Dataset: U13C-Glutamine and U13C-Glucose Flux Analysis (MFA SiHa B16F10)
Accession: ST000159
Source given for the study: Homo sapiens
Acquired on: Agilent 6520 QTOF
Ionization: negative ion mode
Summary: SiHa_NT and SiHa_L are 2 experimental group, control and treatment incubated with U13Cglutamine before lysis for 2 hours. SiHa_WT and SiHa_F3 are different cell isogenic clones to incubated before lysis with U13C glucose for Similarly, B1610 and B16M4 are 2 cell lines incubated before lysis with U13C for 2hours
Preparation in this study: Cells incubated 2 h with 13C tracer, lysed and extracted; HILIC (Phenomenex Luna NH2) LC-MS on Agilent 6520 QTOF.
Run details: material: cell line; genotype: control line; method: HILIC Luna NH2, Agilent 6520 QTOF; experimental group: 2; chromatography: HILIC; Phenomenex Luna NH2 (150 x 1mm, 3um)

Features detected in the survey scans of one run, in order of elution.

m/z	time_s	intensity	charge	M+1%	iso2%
293.890	1838	1.2e3	-	-	-
361.189	1838	9.6e2	-	-	-
465.150	1842	1.6e3	-	-	-
195.035	1842	1.3e3	-	-	-
294.889	1842	1.2e3	-	-	-
845.636	1843	1.7e3	-	-	-
536.805	1843	1.1e3	-	-	-
194.904	1844	1.3e3	-	-	-
458.830	1844	1.1e3	-	-	-
434.969	1844	1.1e3	-	-	-
120.035	1845	1.3e3	-	-	-
442.135	1846	1.0e3	-	-	-
211.078	1847	2.2e3	-	-	-
143.107	1847	1.2e3	-	-	-
872.685	1848	2.1e3	-	-	-
406.159	1849	2.0e3	-	-	-
325.029	1849	1.8e3	-	-	-
318.888	1850	1.2e3	-	-	-
272.102	1850	9.5e2	-	-	-
235.184	1851	1.3e3	-	-	-
852.620	1851	9.5e2	1	62	-
285.098	1853	3.5e3	-	-	-
253.019	1853	2.0e3	-	-	-
409.240	1854	1.2e3	-	-	-
209.067	1854	1.1e3	-	-	-
194.937	1855	2.3e3	-	-	-
293.891	1855	1.3e3	-	-	-
334.144	1856	1.4e3	-	-	-
318.150	1857	1.2e3	-	-	-
727.573	1857	1.1e3	-	-	-
600.235	1858	1.0e3	-	-	-
285.046	1860	1.8e3	-	-	-
354.853	1861	9.8e2	-	-	-
291.099	1862	1.0e3	-	-	-
214.913	1863	1.0e3	-	-	-
318.151	1871	1.0e3	-	-	-
235.181	1872	1.7e3	-	-	-
115.077	1872	9.8e2	-	-	-
847.635	1873	3.2e3	-	-	-
441.131	1873	3.2e3	-	-	-
465.154	1873	1.5e3	-	-	-
463.322	1874	1.3e3	-	-	-
272.103	1874	1.1e3	-	-	-
138.937	1874	9.6e2	-	-	-
849.619	1877	3.0e3	-	-	-
845.655	1877	1.3e3	-	-	-
326.031	1877	1.2e3	-	-	-
195.033	1877	1.1e3	-	-	-
150.936	1877	1.0e3	-	-	-
176.980	1877	9.8e2	-	-	-
247.044	1878	3.1e3	-	-	-
249.032	1878	1.9e3	-	-	-
435.084	1880	1.2e3	-	-	-
283.264	1882	2.6e3	-	-	-
306.075	1882	1.2e3	-	-	-
746.529	1883	9.8e2	-	-	-
850.621	1884	1.6e3	-	-	-
274.880	1884	1.3e3	-	-	-
261.056	1884	1.1e3	-	-	-
176.928	1887	1.1e3	-	-	-
212.077	1888	9.7e2	-	-	-
442.134	1889	1.2e3	-	-	-
249.035	1890	1.9e3	-	-	-
370.870	1890	1.1e3	-	-	-
270.882	1890	1.1e3	-	-	-
291.101	1891	1.2e3	-	-	-
276.100	1891	9.7e2	-	-	-
851.620	1893	1.5e3	-	-	-
409.240	1893	1.0e3	-	-	-
845.647	1895	1.2e3	-	-	-
235.180	1896	1.5e3	-	-	-
247.044	1897	3.3e3	-	-	-
289.062	1897	2.0e3	-	-	-
635.207	1898	1.2e3	-	-	-
234.924	1899	1.3e3	-	-	-
722.517	1899	9.7e2	-	-	-
177.041	1900	1.8e3	-	-	-
146.028	1902	2.1e3	-	-	-
417.072	1903	2.1e3	-	-	-
249.031	1903	2.1e3	-	-	-
171.138	1903	1.1e3	-	-	-
194.934	1906	2.3e3	-	-	-
234.920	1906	1.6e3	-	-	-
174.057	1906	1.3e3	-	-	-
599.237	1906	1.1e3	-	-	-
306.079	1906	1.1e3	-	-	-
143.108	1907	1.2e3	-	-	-
334.147	1908	1.0e3	-	-	-
285.099	1909	3.5e3	-	-	-
443.130	1909	1.6e3	-	-	-
193.054	1910	2.4e3	-	-	-
476.840	1910	2.0e3	-	-	-
264.006	1910	1.2e3	-	-	-
440.868	1910	1.0e3	-	-	-
194.936	1912	2.5e3	-	-	-
233.046	1913	2.2e3	-	-	-
722.510	1913	1.6e3	-	-	-
293.888	1914	1.2e3	-	-	-
234.924	1915	1.4e3	-	-	-
389.307	1915	1.2e3	-	-	-
196.902	1915	9.8e2	-	-	-
174.958	1916	2.8e3	-	-	-
443.132	1917	1.3e3	-	-	-
702.544	1917	1.2e3	-	-	-
291.098	1918	1.0e3	-	-	-
465.158	1919	1.5e3	-	-	-
194.934	1921	2.1e3	-	-	-
327.025	1921	1.1e3	-	-	-
209.067	1921	9.6e2	-	-	-
406.157	1922	1.6e3	-	-	-
439.110	1922	9.9e2	-	-	-
318.149	1922	9.5e2	-	-	-
728.560	1923	2.4e3	-	-	-
253.019	1924	1.7e3	-	-	-
958.975	1924	1.4e3	-	-	-
326.033	1924	1.3e3	-	-	-
748.532	1925	1.5e3	1	66	-
409.245	1925	1.1e3	-	-	-
212.080	1926	1.3e3	-	-	-
306.075	1926	9.9e2	-	-	-
258.927	1927	3.0e3	-	-	-
116.968	1927	2.1e3	-	-	-
266.157	1927	1.7e3	-	-	-
729.561	1927	1.3e3	1	48	-
367.248	1927	1.2e3	1	31	-
176.935	1927	1.0e3	-	-	-
293.894	1927	9.6e2	-	-	-
338.903	1928	2.2e3	-	-	-
177.047	1928	1.7e3	-	-	-
335.909	1929	3.0e3	-	-	-
441.138	1929	2.6e3	-	-	-
310.908	1929	2.2e3	1	25	36
253.024	1929	2.1e3	-	-	-
357.001	1929	1.9e3	-	-	-
325.035	1929	1.7e3	-	-	-
194.940	1930	2.1e3	-	-	-
233.053	1930	1.6e3	-	-	-
412.833	1930	1.4e3	-	-	-
851.628	1930	1.0e3	-	-	-
599.241	1931	1.5e3	-	-	-
370.875	1931	1.2e3	-	-	-
318.155	1931	1.1e3	-	-	-
134.978	1931	1.0e3	-	-	-
210.935	1932	2.8e3	-	-	-
275.115	1932	2.0e3	-	-	-
406.165	1932	1.8e3	-	-	-
392.298	1932	1.7e3	-	-	-
332.278	1932	1.1e3	-	-	-
227.210	1933	2.0e3	-	-	-
233.930	1933	1.8e3	-	-	-
476.840	1933	1.7e3	-	-	-
436.974	1933	1.6e3	-	-	-
873.678	1933	1.2e3	-	-	-
442.142	1933	1.0e3	-	-	-
291.107	1933	9.8e2	-	-	-
193.061	1934	2.2e3	-	-	-
352.863	1934	1.4e3	-	-	-
146.034	1934	1.4e3	-	-	-
192.077	1934	1.2e3	-	-	-
389.315	1934	1.2e3	-	-	-
255.242	1935	2.2e3	-	-	-
414.880	1935	1.7e3	-	-	-
326.040	1935	1.1e3	-	-	-
434.979	1935	1.0e3	-	-	-
456.838	1936	2.1e3	1	40	-
823.591	1936	9.6e2	-	-	-
337.904	1937	3.2e3	-	-	-
397.871	1937	2.4e3	-	-	-
211.084	1937	2.1e3	-	-	-
93.040	1937	1.0e3	-	-	-
294.897	1938	9.7e2	-	-	-
534.810	1939	1.8e3	-	-	-
851.617	1939	1.1e3	-	-	-
306.074	1939	1.0e3	-	-	-
249.034	1941	1.6e3	-	-	-
274.881	1941	1.1e3	-	-	-
277.118	1941	9.5e2	-	-	-
414.873	1942	1.8e3	-	-	-
398.864	1942	1.8e3	-	-	-
234.923	1942	1.5e3	-	-	-
318.149	1942	9.9e2	-	-	-
287.911	1943	9.5e2	-	-	-
395.868	1944	1.7e3	-	-	-
186.975	1944	1.3e3	-	-	-
389.308	1944	1.1e3	-	-	-
209.068	1945	1.3e3	-	-	-
264.007	1945	1.0e3	-	-	-
138.938	1945	1.0e3	-	-	-
326.032	1945	9.8e2	-	-	-
440.875	1945	9.6e2	-	-	-
334.141	1945	9.5e2	-	-	-
370.868	1946	1.2e3	-	-	-
272.103	1946	9.9e2	-	-	-
285.098	1947	3.6e3	-	-	-
235.180	1947	1.5e3	-	-	-
397.864	1948	2.2e3	-	-	-
475.841	1948	2.1e3	-	-	-
293.889	1948	1.1e3	-	-	-
233.924	1949	1.9e3	-	-	-
473.845	1949	1.5e3	-	-	-
354.852	1949	1.0e3	-	-	-
318.887	1949	1.0e3	-	-	-
398.863	1950	1.8e3	-	-	-
352.856	1950	1.7e3	-	-	-
325.029	1952	1.8e3	-	-	-
435.081	1952	1.5e3	1	26	-
389.304	1952	1.2e3	-	-	-
406.158	1953	1.8e3	-	-	-
270.883	1953	1.0e3	-	-	-
439.113	1954	1.0e3	-	-	-
267.147	1954	1.0e3	-	-	-
212.077	1954	9.6e2	-	-	-
285.046	1955	1.7e3	-	-	-
412.824	1955	1.2e3	-	-	-
254.905	1955	9.5e2	-	-	-
294.890	1955	9.5e2	-	-	-
150.935	1958	9.9e2	-	-	-
326.029	1959	1.2e3	2	32	-
312.901	1960	9.8e2	-	-	-
345.089	1960	9.8e2	-	-	-
249.033	1961	2.0e3	-	-	-
143.107	1962	1.4e3	-	-	-
389.308	1962	1.1e3	-	-	-
407.160	1962	1.1e3	-	-	-
327.026	1962	9.7e2	-	-	-
465.162	1963	1.5e3	-	-	-
258.921	1964	3.2e3	-	-	-
326.033	1964	1.0e3	-	-	-
186.973	1965	1.5e3	-	-	-
192.070	1965	1.1e3	-	-	-
457.832	1967	9.9e2	-	-	-
778.573	1968	1.8e3	-	-	-
120.038	1973	1.7e3	-	-	-
442.136	1975	1.2e3	-	-	-
312.904	1975	1.0e3	-	-	-
253.019	1976	1.7e3	-	-	-
266.151	1976	1.5e3	-	-	-
177.041	1977	1.7e3	-	-	-
465.157	1977	1.4e3	-	-	-
518.848	1978	9.5e2	-	-	-
209.934	1978	9.5e2	-	-	-
261.057	1980	1.2e3	-	-	-
327.026	1981	9.5e2	-	-	-
234.920	1982	1.6e3	-	-	-
871.689	1983	1.2e3	-	-	-
389.304	1983	9.9e2	-	-	-
275.106	1985	2.1e3	-	-	-
367.243	1985	1.4e3	-	-	-
325.029	1987	1.6e3	-	-	-
409.241	1987	1.1e3	-	-	-
435.082	1988	1.4e3	-	-	-
270.884	1988	1.0e3	-	-	-
728.568	1990	1.1e3	-	-	-
312.906	1990	1.0e3	-	-	-
291.100	1991	1.1e3	-	-	-
345.087	1992	9.5e2	-	-	-
234.924	1993	1.5e3	-	-	-
873.680	1995	1.1e3	-	-	-
194.937	1996	2.4e3	-	-	-
285.046	1997	1.8e3	-	-	-
312.987	1997	9.7e2	-	-	-
289.059	1999	2.4e3	1	33	-
293.890	2000	1.2e3	-	-	-
312.901	2000	1.0e3	-	-	-
326.031	2001	1.4e3	-	-	-
435.084	2002	1.4e3	-	-	-
442.136	2002	1.0e3	-	-	-
306.075	2003	1.1e3	-	-	-
766.540	2006	1.4e3	-	-	-
143.107	2007	1.1e3	-	-	-
150.932	2007	9.5e2	-	-	-
194.936	2010	2.7e3	-	-	-
312.903	2010	9.8e2	-	-	-
259.919	2011	9.7e2	-	-	-
234.922	2013	1.6e3	-	-	-
257.925	2014	1.1e3	-	-	-
120.037	2015	1.3e3	-	-	-
270.881	2015	1.1e3	-	-	-
289.059	2016	2.2e3	-	-	-
176.984	2016	1.1e3	-	-	-
354.855	2021	1.0e3	-	-	-
212.076	2022	9.8e2	-	-	-
249.032	2023	2.2e3	-	-	-
465.162	2023	1.7e3	-	-	-
266.148	2025	1.0e3	-	-	-
398.866	2029	1.3e3	-	-	-
275.106	2030	1.9e3	-	-	-
261.056	2030	1.3e3	-	-	-
318.148	2031	1.1e3	-	-	-
138.938	2034	9.9e2	-	-	-
325.029	2036	1.8e3	-	-	-
177.040	2036	1.7e3	-	-	-
334.143	2036	1.1e3	-	-	-
312.904	2036	9.8e2	-	-	-
290.062	2037	1.0e3	-	-	-
150.932	2037	9.6e2	-	-	-
141.016	2039	1.4e3	-	-	-
272.099	2040	9.9e2	-	-	-
209.066	2041	1.2e3	-	-	-
326.029	2043	1.6e3	-	-	-
465.153	2043	1.4e3	-	-	-
440.872	2043	1.0e3	-	-	-
257.923	2044	1.0e3	-	-	-
312.907	2044	9.8e2	-	-	-
150.935	2045	9.7e2	-	-	-
194.938	2047	2.8e3	-	-	-
263.104	2048	1.1e3	-	-	-
352.858	2052	1.2e3	-	-	-
465.149	2054	1.4e3	-	-	-
414.870	2054	1.1e3	-	-	-
121.028	2054	9.5e2	-	-	-
327.028	2055	9.6e2	-	-	-
312.904	2056	1.1e3	-	-	-
289.059	2058	2.4e3	-	-	-
312.985	2059	9.7e2	-	-	-
254.905	2061	1.0e3	-	-	-
414.873	2062	1.4e3	1	33	-
354.855	2070	1.1e3	-	-	-
141.015	2073	1.4e3	-	-	-
389.308	2073	1.3e3	-	-	-
120.039	2075	1.4e3	-	-	-
266.151	2075	1.2e3	-	-	-
287.913	2078	1.1e3	-	-	-
176.982	2082	1.3e3	-	-	-
261.059	2082	9.9e2	-	-	-
465.162	2087	1.6e3	-	-	-
234.924	2087	1.2e3	-	-	-
